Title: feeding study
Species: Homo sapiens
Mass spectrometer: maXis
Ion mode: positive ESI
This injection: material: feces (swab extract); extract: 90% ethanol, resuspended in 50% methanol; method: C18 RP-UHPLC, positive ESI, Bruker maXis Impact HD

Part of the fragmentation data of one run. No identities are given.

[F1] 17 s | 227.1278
     Mass intensity
   84.960        13
   99.978        15
  109.963        39
  110.071        49
  110.960        52
  111.961        16
  123.032        15
  126.973        13
  127.974        30
  128.971        60
  136.998        22
  139.973        21
  140.970        30
  141.040        52
  145.986        60
  146.980        54
  151.035        22
  155.970        21
  156.965        22
  159.050        86
  162.994        27
  163.995        69
  164.992       100
  165.991        14
  173.980        20
  174.094        22
  174.975        33
  184.959        32
  190.989        15
  191.991        22
  192.986        43
  201.974        14
  202.971        27
  208.107        13
  219.984        23
  220.981        42

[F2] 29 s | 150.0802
     Mass intensity
   65.039         5
   66.046         6
   76.021         3
   79.018         3
   81.033         9
   84.055         3
   84.986         4
   85.039        11
   86.006         5
   93.032         2
   94.041       100
   95.046         7
   96.055         1
   97.010         2
   97.039         1
   97.076         6
   98.072         5
  104.048         1
  110.070         3
  111.078         5
  112.087         3
  113.017        18
  114.018         1
  115.031         1
  116.028         1
  117.048         1
  125.005        11
  126.013         2
  128.082         1
  130.055         1
  131.027         1
  131.062         1
  135.030         2
  144.059        63
  145.061         5
  146.056         3

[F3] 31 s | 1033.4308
     Mass intensity
  126.054        16
  138.055        11
  144.068         6
  167.033         5
  168.066        11
  186.077        43
  189.087         3
  189.123        24
  197.044         4
  204.087       100
  205.090         9
  256.085         3
  270.145        20
  271.149         4
  274.092        78
  275.098        12
  288.156        16
  292.103        56
  293.106         5
  352.125         4
  359.194         5
  366.140        83
  367.146        13
  377.203        69
  378.205        12
  495.181        44
  496.182        12
  580.284         9
  581.283         4
  657.236        51
  658.241        17
  659.240         4
  742.338         4
  871.374         7
  872.375         4
 1033.429        15

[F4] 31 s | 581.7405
     Mass intensity
  121.028        39
  126.055        42
  138.055        22
  144.065        27
  151.039        16
  167.034        50
  168.066        18
  173.129        27
  179.034        20
  181.061        17
  186.076        41
  189.123        19
  196.060        13
  197.045        41
  199.071        22
  201.124        24
  204.087        43
  214.071        16
  232.081        14
  254.114        10
  256.084        17
  264.100        11
  272.162        11
  274.092       100
  275.094        14
  282.109        26
  292.103        23
  300.120        78
  301.122        12
  318.130        34
  371.193        17
  381.175        11
  389.205        11
  399.187        40
  417.198        25
  506.245        32

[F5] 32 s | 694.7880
     Mass intensity
  121.028        16
  126.055        16
  138.055        11
  144.066        11
  166.049         6
  167.034        29
  168.066         8
  171.077         8
  179.034        11
  186.076        20
  196.061        10
  197.045        23
  199.108         8
  204.087        27
  214.072         8
  215.054        10
  217.118        42
  218.122         5
  232.083         8
  256.082        12
  274.092       100
  275.096        10
  282.146         9
  292.103        25
  310.140        12
  318.167         7
  366.140         6
  369.178         7
  379.161         7
  462.201        10
  480.209        26
  481.211         7
  498.220        26
  499.222         7
  516.231        23
  517.235         7

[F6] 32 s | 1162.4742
     Mass intensity
  126.055        14
  138.055         7
  144.065         7
  168.066         8
  186.077        24
  204.087        61
  205.092         5
  272.161         5
  274.092        54
  275.095         5
  290.174         5
  292.103        38
  293.105         6
  300.119        11
  318.132        16
  366.140        56
  367.143         9
  371.190         7
  381.178         5
  389.206         6
  399.188        26
  417.197        27
  418.202         6
  488.233        11
  495.182        43
  496.185         8
  506.246       100
  507.248        24
  657.234        53
  658.236        17
  709.325        23
  710.329         7
  871.379         9
 1000.418         7
 1001.430         5
 1162.471         9

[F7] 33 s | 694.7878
     Mass intensity
  121.028        14
  126.055        20
  138.055        11
  144.065        13
  151.040         7
  167.034        34
  168.065         8
  171.077         9
  179.034        14
  186.076        20
  196.061         8
  197.045        27
  199.109         7
  204.086        29
  214.071        11
  215.055        10
  217.118        55
  218.122         6
  232.082        11
  256.082        14
  274.093       100
  275.095        10
  282.146         7
  292.103        32
  310.140        15
  318.167         9
  366.140         6
  369.177         6
  379.163         9
  397.173         7
  462.200        10
  480.209        26
  498.220        25
  499.223         6
  516.231        27
  517.238         8

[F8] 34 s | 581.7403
     Mass intensity
  121.028        30
  126.055        38
  138.055        22
  144.066        30
  151.038        15
  166.050        11
  167.034        50
  168.065        16
  172.060         9
  173.128        24
  179.034        14
  181.061        13
  186.076        38
  189.125        15
  196.061        13
  197.044        37
  199.072        20
  201.124        19
  204.087        39
  214.071        17
  232.082        13
  256.082        14
  264.099        12
  274.093       100
  275.095        14
  282.109        25
  292.103        26
  300.119        72
  301.121        12
  318.129        35
  371.191        15
  381.175        10
  389.203        11
  399.187        36
  417.198        21
  506.246        32

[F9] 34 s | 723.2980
     Mass intensity
  121.029        10
  126.055        30
  138.055        12
  144.066        14
  167.034        18
  168.066        12
  171.113         7
  179.034        13
  186.076        27
  197.044        24
  199.108        18
  204.086        37
  214.072         6
  215.053        10
  217.118        34
  232.082         6
  256.083        15
  268.128         8
  274.092       100
  275.095        17
  292.103        26
  293.107         6
  318.167        11
  351.166         9
  366.138         5
  369.177        17
  385.171         7
  387.187        11
  495.181         5
  537.232        15
  555.241        39
  556.248        10
  573.250        43
  574.257        10
  603.297        25
  604.302         5

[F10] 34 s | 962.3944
     Mass intensity
  126.055        17
  138.055         8
  144.065         6
  161.093         2
  167.034         6
  168.066         8
  186.076        36
  187.080         4
  189.087        20
  197.044         3
  204.087       100
  205.091         7
  256.082         6
  274.092        69
  275.095        12
  276.097         3
  288.154         5
  292.103        47
  293.106         5
  306.165        29
  307.172         4
  352.126         3
  366.139        51
  367.143         9
  459.158         3
  495.181        39
  496.184        10
  509.247        12
  657.235        30
  658.237        12
  659.234         3
  671.298         4
  705.376         3
  800.337         8
  801.339         3
  962.389         8

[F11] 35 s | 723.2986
     Mass intensity
  121.029        11
  126.055        23
  138.056        12
  144.065        11
  150.055         6
  167.034        29
  168.066         9
  171.113         8
  179.033         9
  186.077        25
  196.061        10
  197.045        21
  199.108        18
  204.087        49
  214.070         8
  215.055         6
  217.119        38
  232.083         7
  256.082        15
  268.129         7
  274.093       100
  275.096        11
  292.103        28
  318.168        11
  351.171         7
  369.178        17
  385.173        10
  387.185        11
  537.230         8
  545.252         6
  555.242        35
  556.246        11
  573.253        40
  574.254         9
  603.300        22
  604.301         9

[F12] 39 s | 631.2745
     Mass intensity
  121.029        25
  126.055        30
  138.055        13
  144.066        13
  151.039        10
  167.034        37
  168.065        10
  171.077         8
  179.034         9
  186.077        39
  189.124        14
  196.060        11
  197.045        30
  201.123        28
  204.086        35
  214.071         9
  215.056        10
  229.118        41
  232.081         9
  256.082        13
  270.145        20
  274.093       100
  275.096        14
  288.157         8
  292.104        25
  300.117        11
  316.151         8
  371.193         8
  381.177        19
  399.188        35
  417.199        26
  488.270        13
  498.254        28
  516.267        29
  605.314        32
  606.318        11

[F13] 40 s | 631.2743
     Mass intensity
  121.028        24
  126.055        24
  138.055        15
  144.065        12
  167.034        38
  168.066        12
  179.034        13
  186.076        32
  189.124        11
  196.061        10
  197.045        29
  201.123        23
  204.086        38
  214.071         9
  215.056         9
  229.119        33
  232.082         7
  256.082        12
  270.146        21
  274.092       100
  275.094        11
  288.152         7
  292.102        27
  298.139        11
  300.119         8
  316.151        10
  381.178        12
  399.188        47
  400.190        11
  417.198        23
  480.244         7
  488.272         9
  498.257        23
  516.266        25
  605.315        36
  606.320        11

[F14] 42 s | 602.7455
     Mass intensity
  121.029        17
  126.055        22
  138.056        16
  144.067        18
  151.040        19
  167.034        28
  168.066        15
  173.129        18
  178.050        16
  179.034        52
  181.061        17
  182.044        22
  186.076        28
  189.124        15
  196.060        39
  197.044        32
  199.069        25
  201.125        26
  204.086        28
  217.084        15
  238.070        15
  239.056        20
  256.083        21
  264.099        16
  274.093        21
  282.109        24
  300.119        68
  316.104       100
  317.105        17
  318.131        36
  334.114        16
  371.195        19
  389.202        13
  399.190        43
  417.197        27
  506.247        28

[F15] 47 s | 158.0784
     Mass intensity
   65.039         4
   66.047         7
   73.010         2
   79.018         3
   81.033         9
   85.038         1
   86.005         1
   88.021         3
   90.037         5
   93.034         1
   94.041       100
   95.045         9
   96.059         1
   96.066         2
   97.011        10
   97.075        12
   98.079         1
  100.021         6
  102.038         1
  103.033         3
  107.049         1
  115.034         2
  125.005         8
  126.014         8
  129.049         1
  130.055         2
  131.064        61
  132.043         2
  132.065         3
  133.058         3

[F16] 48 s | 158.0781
     Mass intensity
   65.039         6
   66.046         8
   73.010         2
   79.018         2
   81.033         6
   85.040         2
   88.022         6
   90.037         6
   93.033         1
   94.041       100
   95.046         8
   96.057         3
   97.010        11
   97.076        12
   98.080         2
  100.021         8
  102.038         1
  103.033         3
  115.032         3
  117.051         1
  120.045         1
  125.005         9
  126.012        14
  128.009         2
  129.049         1
  130.059         2
  131.064        74
  132.044         2
  132.066         6
  133.059         5

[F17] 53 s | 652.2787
     Mass intensity
  121.028        16
  126.054        22
  144.065        21
  151.039        20
  167.034        30
  171.075        10
  179.033        27
  182.045        19
  186.076        25
  189.089        12
  189.120        13
  196.060        29
  197.044        28
  201.124        33
  204.087        23
  229.119        50
  237.104        16
  256.079        17
  270.142        18
  274.093        16
  298.139        10
  316.102       100
  316.150        12
  317.109        13
  334.111        22
  337.132        25
  338.135        18
  339.224        18
  366.139        10
  381.179        16
  399.190        39
  417.198        28
  488.269        15
  498.255        22
  516.260        19
  605.315        36

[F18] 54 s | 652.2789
     Mass intensity
  121.027        21
  126.055        30
  150.053        10
  167.034        38
  168.064        12
  179.035        55
  182.045        19
  186.078        25
  189.126        11
  196.061        19
  197.043        30
  201.124        26
  204.084        30
  214.073        12
  229.117        36
  237.104        24
  238.067        11
  256.082        11
  270.148        17
  274.094        13
  288.153        11
  298.143        13
  316.102       100
  316.152        13
  334.114        22
  337.128        62
  339.219        16
  377.207        10
  381.179        14
  399.189        49
  417.197        23
  488.269        13
  498.258        28
  516.271        12
  605.312        39
  606.319        11

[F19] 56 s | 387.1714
     Mass intensity
   84.043         5
   98.084         7
  102.037         7
  110.070         6
  110.095         7
  124.075        15
  125.005        65
  129.068         7
  130.056        41
  131.062         5
  133.060         6
  138.090        10
  144.077        16
  159.059         9
  159.077        10
  165.104         5
  170.062         9
  176.049       100
  177.051         8
  178.045         8
  181.081         6
  191.118         9
  196.041         5
  198.089         6
  201.122         8
  223.091        12
  224.099        27
  230.061        10
  235.110         5
  251.120        14
  253.099         7
  263.141        28
  270.092        23
  279.117        13
  294.137         5
  315.147        25

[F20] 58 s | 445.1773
     Mass intensity
   86.095         8
   88.022         6
  124.075        14
  125.005        31
  126.091         5
  127.037         5
  129.105        10
  130.055        14
  138.090        12
  144.074         7
  153.038         6
  164.071         5
  165.101         5
  170.064         9
  171.112         5
  176.048       100
  178.044         7
  181.070         5
  188.069        12
  191.116         6
  192.064         5
  193.097         5
  196.092         6
  201.122         8
  223.089         6
  224.099        17
  230.115        13
  231.172         6
  239.083         5
  240.085        12
  265.084         6
  270.089        22
  288.066        11
  315.148        31
  316.153         9
  321.140         5

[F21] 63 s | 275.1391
     Mass intensity
   98.096         2
  105.032         2
  123.044         2
  124.007         3
  125.023        10
  125.107         4
  126.092        71
  127.094         5
  129.100         2
  132.049        10
  142.018         7
  150.023         2
  153.103         4
  160.029         3
  166.053         3
  177.085         2
  181.082         2
  182.050         2
  184.064         7
  186.088         3
  190.086        53
  198.072         3
  199.092       100
  200.060         3
  200.093         4
  202.077         4
  209.060        33
  210.064         3
  214.039         2
  218.073         2
  227.070        33
  228.075         3
  233.086         2
  245.080        36
  246.082         4
  263.091         2

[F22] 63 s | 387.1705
     Mass intensity
   98.085        15
  102.037         7
  110.097         6
  124.077        11
  125.005        59
  126.092         8
  130.056        35
  138.092        11
  143.064        11
  144.076        14
  153.036         8
  165.103         6
  167.063         7
  170.063        13
  176.049       100
  178.044         5
  181.080         7
  188.070         5
  190.086         5
  191.119        11
  193.096         6
  198.086         8
  220.097         5
  223.089         7
  224.098        27
  230.059        22
  246.092         5
  248.071         8
  251.122        25
  253.103         5
  263.139        26
  270.091        22
  279.118        14
  296.119         7
  315.149        35
  316.154         5

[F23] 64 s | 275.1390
     Mass intensity
   69.033         2
   98.059         2
   98.097         3
  120.080         2
  123.043         4
  124.006         6
  125.024         5
  125.107         4
  126.091        80
  127.094         4
  132.049         7
  139.999         2
  142.017         6
  153.101         2
  156.055         2
  160.026         5
  164.038         3
  166.055         3
  168.033         2
  170.073         2
  184.067         2
  190.086        51
  199.091       100
  200.060         5
  200.092         4
  202.074         4
  209.059        33
  218.072         2
  220.084         4
  227.070        42
  228.073         5
  233.090         2
  245.081        33
  246.085         2
  249.075         2
  263.091         3

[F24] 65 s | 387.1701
     Mass intensity
   95.049         4
   98.084        12
  110.096         8
  124.076        14
  125.005        46
  126.091        10
  129.065         7
  130.055        33
  138.092        13
  143.063         9
  144.076        10
  153.037         7
  159.059         6
  165.101         6
  167.064         6
  170.063        11
  176.049       100
  177.054         8
  191.121         7
  198.089         6
  199.091         6
  220.099         4
  223.089         6
  224.098        24
  230.059        19
  237.103         6
  250.131         4
  251.122        22
  252.125         5
  253.100         6
  263.140        21
  270.091        16
  279.118        14
  296.120        10
  315.148        30
  316.153         4

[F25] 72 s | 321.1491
     Mass intensity
   95.048        12
   98.085         8
  102.036        16
  109.077        14
  110.072        15
  120.079        18
  123.079        16
  124.078         7
  125.006        69
  126.009        11
  127.090         7
  130.055        42
  138.091        34
  141.049        14
  142.053        19
  143.061        12
  144.079        17
  148.076        15
  156.076        19
  157.077         7
  163.082        14
  167.068         9
  175.085         7
  176.049        63
  177.054         7
  177.103        29
  178.037        10
  178.070        10
  188.048       100
  190.048        10
  191.116        14
  193.055         7
  224.099        21
  270.096         8
  303.141        42
  304.146         8

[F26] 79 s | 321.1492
     Mass intensity
   81.034        13
   98.084         9
  102.037        20
  109.076        15
  110.069         9
  110.094        14
  117.048        10
  124.075         7
  125.005        89
  130.055        37
  135.092        13
  136.038         6
  138.092        35
  141.048        14
  142.054        24
  148.074         8
  156.077        22
  159.044         9
  163.088         8
  165.102         9
  167.065        10
  174.102        17
  176.048        50
  177.102        18
  178.029        11
  181.078        24
  188.050       100
  189.052         9
  190.045         8
  191.118        15
  193.054        11
  224.100        16
  236.094         7
  303.142        38
  304.147         7
  321.153        11

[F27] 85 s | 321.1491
     Mass intensity
   81.034         7
   95.050         5
   97.074         8
   98.084        11
  102.037        14
  109.076        21
  110.093         9
  114.036         8
  124.075         9
  125.005       100
  126.008         6
  130.056        35
  135.092         7
  137.082         5
  138.091        22
  141.048        26
  142.055        20
  148.075        16
  149.075         7
  153.035         9
  156.075        15
  159.047         6
  165.100         6
  167.065         9
  176.048        49
  177.101        23
  178.106         7
  181.080        18
  188.049        96
  189.052         7
  191.117        23
  192.048         8
  193.056        12
  224.098        19
  236.092         8
  303.143         9

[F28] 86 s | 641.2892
     Mass intensity
   91.040         3
  102.036         5
  110.095         9
  121.030         4
  124.074        13
  125.004         9
  138.056         4
  138.092        26
  144.076        13
  153.037        13
  156.077        12
  170.064         5
  176.048        57
  188.049        38
  190.062        11
  195.078         4
  197.048         3
  223.108         3
  224.098        10
  236.101         7
  238.115         4
  244.125         4
  270.090        24
  271.093         6
  274.092         5
  281.153         4
  282.093         9
  299.125         3
  300.156         3
  315.148       100
  316.149        12
  317.147         4
  327.148        10
  342.166         9
  439.218         8
  544.191         3

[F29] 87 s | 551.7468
     Mass intensity
   86.096        23
  121.028        34
  126.055        38
  138.055        36
  144.066        27
  150.055        12
  167.034        51
  178.047        10
  179.032        14
  183.108        11
  184.059        10
  186.076        41
  196.061         9
  197.044        47
  200.141        11
  201.124        14
  204.087        41
  211.106        10
  214.071        17
  215.054        13
  216.097        24
  219.133        42
  228.134       100
  232.079        11
  256.082        22
  274.092        86
  275.096        21
  292.103        33
  315.166        35
  316.152        18
  329.183        42
  333.178        12
  366.136        12
  428.250        41
  429.243        16
  446.261        47

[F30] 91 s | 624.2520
     Mass intensity
  179.033         1
  331.955         1
  393.970         2
  413.975         1
  415.973         2
  455.986         2
  475.992         2
  477.990         4
  540.006        11
  541.007         1
  558.018         3
  622.029       100

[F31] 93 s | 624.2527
     Mass intensity
  179.033         1
  300.118         1
  393.970         2
  413.978         1
  415.973         2
  455.985         2
  475.995         2
  477.990         4
  540.005        11
  558.016         3
  622.029       100

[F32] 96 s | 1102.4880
     Mass intensity
  126.052         8
  186.076        27
  204.089        56
  205.092         5
  219.134        32
  228.134        27
  229.135         6
  274.094        49
  292.101        37
  329.183        18
  330.187         5
  333.176         6
  366.139        61
  367.145        14
  410.241         6
  428.247        29
  429.244        10
  430.252         6
  446.262       100
  447.266        30
  495.181        33
  496.184         5
  649.342        13
  650.341        13
  651.331         5
  657.232        40
  658.237        12
  811.395        12
  941.454        10
 1102.478        13

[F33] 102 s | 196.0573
     Mass intensity
   80.049         9
   89.037         2
   91.053         2
  102.045         2
  107.050         5
  108.044        44
  109.049         4
  115.054        74
  116.062       100
  117.065        12
  118.065         7
  119.049         1
  119.072        11
  125.015        17
  126.047         2
  127.013         4
  135.044         4
  136.039        52
  137.015         8
  137.043         4
  139.010         1
  143.072        19
  144.057        64
  145.060         6
  149.014         4
  151.031        66
  152.035         4
  152.068         1
  153.028         7
  154.042         6
  155.024         3
  171.056         1
  178.048        18
  179.025         4
  179.051         2
  196.056         2

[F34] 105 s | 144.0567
     Mass intensity
  115.054       100
  116.060        18
  144.057        16

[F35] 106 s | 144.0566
     Mass intensity
   89.036         2
  103.054         1
  115.054       100
  116.060        22
  117.066         2
  144.057        15

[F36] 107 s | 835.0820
     Mass intensity
  144.056         1
  151.030        10
  153.026         4
  154.040         1
  179.025         6
  180.027         2
  181.022         2
  196.052        16
  197.037        23
  198.046         7
  199.034         8
  204.087         1
  214.063       100
  215.065        14
  216.060        32
  217.061         2
  540.006         2
  622.028        86
  623.031        13
  624.035         3

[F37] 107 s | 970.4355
     Mass intensity
  126.055         6
  138.055        10
  144.065         6
  168.068        11
  186.074        36
  187.076         5
  204.087        83
  205.087        11
  214.063        25
  229.154        55
  231.098        33
  316.179         5
  344.182       100
  345.185        14
  346.191         9
  366.139        98
  367.144        12
  368.146         9
  459.244        91
  459.301         5
  460.251        22
  461.253         6
  512.201        31
  513.195         8
  547.254        17
  662.321        19
  663.322         7
  709.307         7
  710.326         6
  824.376         8

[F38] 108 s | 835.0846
     Mass intensity
  151.031        14
  152.032         1
  153.028         2
  168.066         1
  179.026         9
  180.031         1
  181.024         2
  196.053        12
  197.037        29
  198.047        10
  199.033        10
  200.035         1
  214.063       100
  215.065        12
  216.060        31
  217.062         6
  292.096         1
  540.007         1
  621.950         1
  622.029        85
  623.034        13
  624.038         2

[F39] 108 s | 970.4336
     Mass intensity
  126.054         7
  138.055         6
  144.066         5
  168.065         6
  186.074        38
  187.075        10
  204.086        79
  205.090         5
  206.092         4
  214.063        13
  229.155        39
  230.159         5
  231.099        43
  232.102         8
  344.182        95
  345.188        10
  358.193         5
  366.139        75
  367.143        14
  459.245       100
  460.244        20
  461.249         9
  512.196        34
  513.200         5
  547.260        24
  548.256         5
  662.318        19
  663.331         6
  709.312        10
  824.372        12
  825.374         9

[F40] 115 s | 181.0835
     Mass intensity
   89.041         4
   91.054         6
   95.048         3
   97.968         7
  113.962         7
  115.054        46
  116.061        56
  117.066        14
  118.941         5
  123.081        18
  126.046         8
  143.072         8
  144.057       100
  145.061        15
  146.063         6
  153.027         4
  174.985         4
